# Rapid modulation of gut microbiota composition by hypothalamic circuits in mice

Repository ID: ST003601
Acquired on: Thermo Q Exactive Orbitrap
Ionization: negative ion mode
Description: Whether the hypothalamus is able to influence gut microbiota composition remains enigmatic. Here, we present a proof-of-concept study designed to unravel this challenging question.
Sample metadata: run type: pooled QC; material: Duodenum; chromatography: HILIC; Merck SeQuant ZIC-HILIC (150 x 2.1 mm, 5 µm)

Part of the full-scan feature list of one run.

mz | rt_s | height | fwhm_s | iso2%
235.065 | 120 | 1.0e5 | 20 | -
290.051 | 123 | 3.9e5 | 10 | -
124.989 | 123 | 3.2e5 | 10 | -
155.875 | 123 | 2.8e5 | 23 | -
478.317 | 123 | 2.8e5 | 20 | -
385.020 | 123 | 2.5e5 | 13 | -
287.002 | 123 | 2.5e5 | 10 | -
247.076 | 123 | 2.0e5 | 13 | -
60.254 | 123 | 2.0e5 | 10 | -
127.005 | 123 | 1.9e5 | 20 | -
101.025 | 123 | 1.5e5 | 23 | -
366.939 | 123 | 1.4e5 | 10 | -
157.873 | 123 | 1.4e5 | 20 | -
351.035 | 123 | 1.4e5 | 10 | -
368.937 | 123 | 1.3e5 | 10 | -
302.949 | 123 | 1.3e5 | 10 | -
469.280 | 123 | 1.2e5 | 16 | -
137.000 | 123 | 6.7e4 | 29 | -
121.914 | 123 | 5.1e4 | 23 | -
75.009 | 126 | 5.2e5 | 13 | -
162.024 | 126 | 1.0e5 | 16 | -
383.171 | 126 | 1.0e5 | 20 | -
295.050 | 126 | 6.5e4 | 33 | -
68.014 | 126 | 2.6e4 | 16 | -
133.052 | 130 | 4.0e5 | 16 | -
305.070 | 130 | 3.7e5 | 13 | -
532.243 | 130 | 3.5e5 | 13 | -
865.504 | 130 | 3.2e5 | 13 | -
442.230 | 130 | 1.5e5 | 13 | -
91.027 | 130 | 1.3e5 | 36 | -
224.057 | 133 | 4.1e5 | 10 | -
464.301 | 133 | 3.8e5 | 16 | -
308.102 | 133 | 3.0e5 | 10 | -
631.350 | 133 | 2.6e5 | 13 | -
277.086 | 133 | 1.5e5 | 10 | -
286.129 | 133 | 1.4e5 | 16 | -
531.299 | 133 | 8.9e4 | 16 | -
148.045 | 133 | 7.8e4 | 10 | -
175.062 | 133 | 6.9e4 | 20 | -
136.016 | 133 | 6.4e4 | 66 | -
